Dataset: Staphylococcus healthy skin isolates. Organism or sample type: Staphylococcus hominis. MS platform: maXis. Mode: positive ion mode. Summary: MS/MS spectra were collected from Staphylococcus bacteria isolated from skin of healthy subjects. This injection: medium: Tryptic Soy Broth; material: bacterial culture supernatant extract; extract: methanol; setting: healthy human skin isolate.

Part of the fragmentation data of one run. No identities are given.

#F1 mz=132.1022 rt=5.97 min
{"productMz": [86.095, 132.101],
 "relInt": [522, 999]}

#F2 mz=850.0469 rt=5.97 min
{"productMz": [221.945, 229.923, 230.927, 246.933, 251.138, 258.939, 263.919, 268.918, 299.926, 304.753, 319.914, 329.188, 348.966, 356.885, 441.994, 448.907, 451.956, 516.996, 524.942, 566.947, 583.943, 583.978, 635.953, 655.968, 675.973, 808.006, 809.011, 850.050],
 "relInt": [64, 65, 79, 71, 75, 71, 102, 72, 99, 80, 136, 116, 86, 73, 73, 68, 79, 79, 105, 87, 166, 69, 129, 148, 128, 999, 125, 416]}

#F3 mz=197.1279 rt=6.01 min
{"productMz": [98.044, 127.082, 170.141, 178.031],
 "relInt": [999, 400, 518, 245]}

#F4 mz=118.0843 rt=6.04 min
{"productMz": [118.034, 118.058, 118.087, 118.354],
 "relInt": [203, 165, 999, 46]}

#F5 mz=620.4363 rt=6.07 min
{"productMz": [207.987, 218.108, 229.912, 245.897, 254.820, 269.940, 287.931, 289.958, 290.938, 311.218, 311.950, 312.142, 321.259, 369.138, 370.939, 373.936, 380.911, 393.958, 407.017, 415.991, 436.093, 441.049, 445.254, 455.926, 497.339, 540.026, 561.285, 601.350],
 "relInt": [616, 616, 753, 711, 780, 534, 643, 643, 903, 575, 534, 588, 670, 616, 575, 698, 534, 520, 575, 999, 698, 725, 588, 862, 725, 917, 876, 547]}

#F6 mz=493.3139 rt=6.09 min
{"productMz": [93.930, 175.089, 218.962, 219.119, 222.985, 229.154, 299.161, 334.176, 389.134, 409.116, 421.176, 473.343, 488.214, 491.099, 491.256, 493.309],
 "relInt": [70, 28, 68, 81, 81, 73, 54, 62, 88, 72, 49, 46, 62, 52, 83, 999]}

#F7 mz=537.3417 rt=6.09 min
{"productMz": [145.030, 199.096, 242.270, 244.982, 245.097, 259.113, 261.106, 267.098, 303.116, 308.123, 334.103, 356.030, 418.383, 426.258, 450.932, 474.442, 516.995, 518.957, 531.013],
 "relInt": [553, 446, 702, 743, 999, 486, 540, 418, 553, 392, 526, 513, 472, 715, 446, 635, 621, 432, 162]}

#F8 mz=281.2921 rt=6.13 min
{"productMz": [97.101, 221.007, 262.121, 263.244, 281.292],
 "relInt": [143, 105, 117, 63, 999]}

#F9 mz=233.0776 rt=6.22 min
{"productMz": [107.049, 135.079, 163.106, 164.118, 233.080],
 "relInt": [385, 164, 999, 174, 450]}

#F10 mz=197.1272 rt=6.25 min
{"productMz": [98.054, 98.066, 99.068, 124.119, 141.104, 142.969, 155.086, 169.136, 170.132, 172.981, 178.125],
 "relInt": [479, 312, 291, 243, 354, 437, 423, 999, 118, 340, 236]}

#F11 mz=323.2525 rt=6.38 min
{"productMz": [178.130, 243.870, 265.172, 277.194, 281.180, 321.252, 323.253],
 "relInt": [92, 105, 62, 60, 144, 123, 999]}

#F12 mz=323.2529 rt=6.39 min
{"productMz": [227.207, 233.111, 253.093, 264.066, 266.285, 284.271, 285.272, 317.099, 323.255],
 "relInt": [77, 72, 102, 131, 107, 85, 75, 142, 999]}

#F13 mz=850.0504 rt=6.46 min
{"productMz": [237.921, 247.922, 259.124, 287.033, 297.924, 299.928, 317.935, 328.915, 336.813, 359.013, 359.952, 373.939, 386.806, 392.913, 418.955, 431.959, 480.029, 543.943, 543.986, 549.088, 580.121, 583.979, 675.979, 696.027, 807.780, 808.006, 808.883, 809.031],
 "relInt": [82, 67, 72, 66, 66, 193, 81, 64, 73, 87, 87, 109, 64, 72, 70, 67, 60, 67, 84, 66, 70, 171, 105, 75, 120, 999, 72, 138]}

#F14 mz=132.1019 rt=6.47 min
{"productMz": [86.098, 132.102],
 "relInt": [269, 999]}

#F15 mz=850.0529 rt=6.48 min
{"productMz": [161.028, 164.960, 185.060, 227.933, 237.953, 244.864, 245.932, 284.953, 299.947, 368.989, 390.950, 411.931, 431.949, 441.962, 451.882, 451.952, 471.953, 474.954, 544.948, 633.247, 675.953, 807.914, 808.008, 808.896, 808.988, 809.024, 847.114, 850.065],
 "relInt": [141, 86, 84, 75, 79, 86, 86, 80, 126, 79, 79, 93, 154, 93, 77, 98, 94, 93, 98, 115, 93, 197, 999, 82, 159, 194, 105, 340]}

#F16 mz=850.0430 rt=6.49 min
{"productMz": [149.953, 177.124, 191.072, 204.090, 207.987, 209.050, 228.916, 244.988, 248.906, 249.900, 254.966, 271.929, 297.912, 299.922, 328.975, 348.121, 363.931, 364.999, 453.108, 471.935, 543.966, 544.953, 563.943, 635.879, 675.985, 807.862, 807.996, 809.008],
 "relInt": [71, 63, 71, 58, 87, 76, 57, 90, 128, 72, 61, 58, 67, 75, 65, 80, 120, 55, 55, 72, 117, 58, 153, 68, 121, 122, 999, 180]}

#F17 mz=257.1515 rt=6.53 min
{"productMz": [109.044, 109.082, 164.931, 197.126, 215.202, 216.202, 222.884, 239.241, 257.155],
 "relInt": [51, 125, 172, 274, 146, 128, 164, 107, 999]}

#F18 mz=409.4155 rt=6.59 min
{"productMz": [95.090, 123.125, 124.105, 164.926, 175.027, 239.157, 241.946, 270.276, 336.314, 343.824, 348.218, 367.186, 368.006, 392.393, 395.934, 407.168, 407.327, 409.415],
 "relInt": [99, 76, 99, 141, 103, 118, 50, 86, 67, 88, 86, 84, 103, 99, 103, 78, 23, 999]}

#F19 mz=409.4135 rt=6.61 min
{"productMz": [82.936, 154.924, 158.024, 164.935, 199.055, 211.128, 213.120, 215.136, 337.161, 339.010, 341.022, 350.120, 355.984, 369.132, 392.369, 392.401, 406.988, 407.124, 409.413],
 "relInt": [79, 125, 115, 59, 145, 110, 108, 81, 135, 79, 125, 69, 86, 152, 69, 130, 101, 118, 999]}

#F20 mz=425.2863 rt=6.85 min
{"productMz": [203.127, 206.919, 240.045, 264.229, 305.071, 306.182, 313.163, 321.164, 355.215, 377.310, 389.338, 391.780, 425.281],
 "relInt": [113, 111, 69, 127, 131, 98, 102, 100, 58, 123, 117, 125, 999]}

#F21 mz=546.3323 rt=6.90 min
{"productMz": [181.107, 196.860, 230.120, 263.010, 263.049, 280.798, 319.104, 320.116, 333.784, 337.060, 352.965, 375.119, 375.167, 376.176, 431.235, 432.237, 433.220, 449.240, 455.380, 487.204, 487.296, 488.225, 488.264, 488.297, 489.307, 501.413, 505.270, 543.340],
 "relInt": [93, 39, 56, 105, 355, 52, 281, 121, 22, 81, 41, 59, 461, 138, 412, 88, 56, 80, 32, 61, 999, 38, 80, 335, 92, 42, 33, 86]}

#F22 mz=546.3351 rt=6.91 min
{"productMz": [125.133, 199.025, 225.058, 244.110, 263.043, 265.210, 277.702, 278.126, 313.030, 317.211, 319.103, 320.089, 320.112, 375.108, 375.168, 376.113, 376.168, 377.169, 381.026, 393.176, 431.191, 431.235, 445.404, 462.270, 487.296, 488.294, 543.232, 544.196],
 "relInt": [87, 80, 95, 53, 343, 101, 62, 47, 67, 56, 413, 93, 84, 72, 860, 50, 55, 120, 80, 61, 111, 484, 49, 49, 999, 293, 71, 58]}

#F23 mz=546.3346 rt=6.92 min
{"productMz": [119.082, 141.834, 164.939, 233.090, 254.844, 262.944, 263.037, 264.054, 280.108, 285.749, 319.115, 319.145, 320.121, 375.184, 376.161, 376.188, 431.151, 431.239, 431.287, 432.263, 433.228, 486.896, 487.120, 487.306, 488.306, 488.327, 491.933, 506.307],
 "relInt": [70, 38, 50, 68, 35, 57, 201, 106, 53, 50, 196, 47, 70, 944, 80, 173, 24, 225, 91, 73, 31, 29, 77, 999, 219, 228, 42, 42]}

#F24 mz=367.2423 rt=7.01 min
{"productMz": [175.009, 176.981, 209.076, 269.085, 277.138, 283.125, 321.154, 326.176, 326.209, 328.168, 333.300, 339.143, 344.110, 344.162, 345.005, 349.911, 365.174, 365.680, 367.240],
 "relInt": [100, 89, 95, 106, 124, 95, 66, 50, 102, 139, 131, 89, 72, 66, 64, 62, 83, 130, 999]}

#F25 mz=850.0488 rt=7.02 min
{"productMz": [246.930, 247.010, 291.905, 299.925, 316.932, 317.941, 345.181, 348.942, 351.142, 372.983, 411.934, 416.941, 433.245, 471.934, 482.972, 552.981, 564.009, 566.930, 636.896, 655.985, 675.983, 695.987, 779.925, 805.465, 808.004, 808.987, 810.025, 850.036],
 "relInt": [78, 87, 55, 165, 65, 122, 74, 64, 77, 85, 67, 74, 83, 74, 67, 67, 111, 97, 65, 60, 63, 111, 60, 90, 999, 198, 73, 366]}

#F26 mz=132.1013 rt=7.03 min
{"productMz": [86.099, 103.949, 114.053, 132.099],
 "relInt": [230, 136, 224, 999]}

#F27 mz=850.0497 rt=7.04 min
{"productMz": [236.957, 344.061, 379.230, 381.214, 388.974, 418.032, 418.138, 423.058, 431.873, 432.934, 449.938, 493.989, 515.963, 520.245, 543.958, 563.924, 584.980, 635.995, 655.982, 675.908, 675.969, 677.981, 806.283, 807.870, 808.000, 808.897, 809.003, 850.041],
 "relInt": [113, 72, 65, 58, 48, 54, 50, 45, 49, 67, 48, 64, 52, 64, 157, 93, 72, 60, 87, 68, 104, 49, 48, 92, 999, 64, 60, 307]}

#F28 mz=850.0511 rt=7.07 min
{"productMz": [145.085, 188.070, 237.920, 246.925, 247.929, 266.018, 287.123, 308.768, 317.933, 320.921, 324.321, 429.914, 429.973, 444.161, 451.919, 459.853, 479.999, 501.005, 503.949, 532.366, 543.959, 544.890, 655.951, 675.974, 807.922, 808.011, 809.007, 850.055],
 "relInt": [136, 90, 110, 139, 108, 128, 117, 90, 101, 218, 97, 101, 99, 106, 95, 114, 139, 90, 143, 108, 117, 103, 152, 209, 229, 999, 242, 387]}

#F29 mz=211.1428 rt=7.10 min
{"productMz": [138.134, 166.161, 183.151, 193.182, 211.141],
 "relInt": [70, 72, 132, 38, 999]}

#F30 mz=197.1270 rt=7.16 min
{"productMz": [100.074, 169.140, 179.093, 197.126],
 "relInt": [71, 52, 61, 999]}

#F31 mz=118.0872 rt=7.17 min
{"productMz": [117.958, 118.087],
 "relInt": [137, 999]}

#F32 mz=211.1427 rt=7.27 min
{"productMz": [167.162, 183.151, 194.071, 211.141],
 "relInt": [128, 116, 75, 999]}

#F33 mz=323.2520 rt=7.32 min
{"productMz": [185.023, 221.226, 245.218, 317.202, 323.255],
 "relInt": [218, 201, 84, 180, 999]}

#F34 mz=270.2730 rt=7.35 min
{"productMz": [97.106, 116.102, 129.087, 211.146, 270.277],
 "relInt": [73, 110, 84, 67, 999]}

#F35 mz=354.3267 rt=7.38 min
{"productMz": [87.030, 111.119, 123.042, 125.129, 142.952, 143.104, 147.084, 153.125, 165.108, 167.116, 174.137, 177.153, 187.089, 194.168, 230.136, 231.150, 235.197, 253.202, 301.286, 313.193, 319.295, 320.300, 331.245, 331.301, 332.303, 337.267, 338.285, 352.161],
 "relInt": [258, 240, 226, 316, 231, 280, 158, 176, 181, 321, 208, 321, 212, 172, 158, 176, 240, 240, 212, 181, 199, 235, 231, 999, 330, 443, 298, 208]}

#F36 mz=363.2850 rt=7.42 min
{"productMz": [306.248, 316.228, 317.174, 332.000, 339.000, 348.176, 361.086, 363.285],
 "relInt": [119, 173, 296, 271, 132, 70, 53, 999]}

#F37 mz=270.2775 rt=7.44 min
{"productMz": [97.103, 139.045, 163.062, 211.120, 211.138, 247.228, 270.275],
 "relInt": [23, 39, 44, 72, 64, 81, 999]}

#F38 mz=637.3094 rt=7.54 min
{"productMz": [227.047, 239.041, 258.986, 261.004, 286.802, 336.993, 337.026, 355.035, 393.082, 414.047, 420.978, 450.114, 476.908, 525.148, 525.197, 526.189, 578.579, 581.088, 581.152, 581.245, 581.610, 582.254, 635.356, 637.313],
 "relInt": [146, 78, 105, 119, 80, 110, 470, 110, 197, 107, 76, 88, 90, 190, 71, 71, 41, 80, 144, 772, 66, 397, 107, 999]}

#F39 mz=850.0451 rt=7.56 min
{"productMz": [225.908, 227.916, 234.958, 245.937, 246.930, 247.924, 294.139, 308.932, 316.755, 349.959, 394.944, 411.890, 412.887, 431.959, 456.682, 556.043, 563.868, 635.971, 675.984, 676.992, 692.325, 695.979, 789.518, 807.920, 808.003, 808.822, 809.012, 810.022],
 "relInt": [78, 93, 60, 78, 73, 80, 67, 75, 84, 97, 76, 119, 65, 112, 86, 67, 86, 69, 214, 110, 67, 78, 61, 237, 999, 69, 265, 61]}

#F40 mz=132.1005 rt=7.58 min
{"productMz": [86.097, 86.632, 119.959, 132.100],
 "relInt": [166, 24, 147, 999]}

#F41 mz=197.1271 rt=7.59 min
{"productMz": [97.104, 197.129],
 "relInt": [92, 999]}

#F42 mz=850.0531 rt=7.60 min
{"productMz": [165.098, 191.069, 228.910, 234.173, 246.015, 267.938, 284.810, 297.933, 319.931, 324.926, 348.301, 359.949, 442.857, 487.660, 523.941, 588.645, 635.955, 640.647, 655.963, 675.997, 807.851, 807.881, 807.931, 807.994, 808.912, 808.987, 809.029, 850.047],
 "relInt": [140, 149, 128, 143, 204, 169, 125, 143, 303, 146, 128, 131, 122, 119, 125, 149, 160, 166, 122, 204, 137, 146, 218, 999, 309, 291, 157, 941]}

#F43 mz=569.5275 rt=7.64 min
{"productMz": [81.012, 129.075, 147.082, 169.990, 228.171, 243.145, 255.195, 269.174, 313.271, 314.295, 316.153, 317.249, 329.017, 329.205, 332.169, 332.311, 350.280, 359.168, 410.109, 514.220, 531.261, 535.517, 552.538, 554.409, 555.355, 562.127, 569.527],
 "relInt": [56, 67, 52, 24, 21, 58, 38, 33, 87, 41, 36, 101, 18, 22, 41, 98, 33, 40, 31, 50, 47, 34, 39, 36, 24, 53, 999]}

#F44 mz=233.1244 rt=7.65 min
{"productMz": [233.078, 233.123],
 "relInt": [65, 999]}

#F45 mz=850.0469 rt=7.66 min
{"productMz": [182.021, 234.961, 235.974, 245.941, 248.917, 269.143, 278.852, 299.923, 303.272, 319.916, 320.907, 460.994, 495.978, 503.948, 523.963, 539.387, 543.952, 551.424, 583.908, 671.017, 675.889, 675.990, 787.990, 807.962, 808.008, 808.936, 808.994, 850.051],
 "relInt": [63, 57, 81, 63, 48, 57, 76, 71, 61, 70, 77, 51, 53, 85, 51, 54, 57, 82, 54, 49, 62, 104, 53, 358, 999, 56, 153, 373]}

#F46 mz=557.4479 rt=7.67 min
{"productMz": [217.113, 231.162, 301.207, 302.187, 338.180, 351.239, 351.832, 388.237, 411.168, 554.277, 555.246],
 "relInt": [83, 123, 999, 69, 98, 98, 93, 27, 142, 130, 189]}

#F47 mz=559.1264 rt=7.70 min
{"productMz": [208.025, 223.057, 224.062, 225.065, 232.126, 253.961, 283.055, 286.838, 287.002, 297.086, 299.054, 299.235, 301.056, 301.179, 301.203, 320.223, 351.720, 357.062, 359.068, 371.098, 372.114, 373.093, 447.109, 557.470, 559.134],
 "relInt": [40, 118, 205, 83, 93, 125, 198, 110, 105, 128, 90, 68, 238, 125, 128, 100, 88, 45, 43, 180, 30, 73, 100, 123, 999]}

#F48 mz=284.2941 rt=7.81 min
{"productMz": [97.036, 97.062, 101.060, 123.088, 143.101, 158.129, 164.925, 167.145, 171.140, 177.117, 193.148, 211.059, 221.191, 227.140, 227.200, 238.143, 241.867, 247.237, 263.228, 265.236, 266.253],
 "relInt": [625, 547, 365, 356, 556, 304, 417, 504, 321, 347, 243, 434, 356, 738, 486, 434, 382, 999, 356, 686, 287]}

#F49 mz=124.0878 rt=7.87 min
{"productMz": [123.759, 124.050, 124.087, 124.234],
 "relInt": [95, 124, 999, 118]}

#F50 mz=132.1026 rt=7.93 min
{"productMz": [86.097, 132.101],
 "relInt": [252, 999]}

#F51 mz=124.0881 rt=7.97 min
{"productMz": [119.378, 124.087],
 "relInt": [50, 999]}
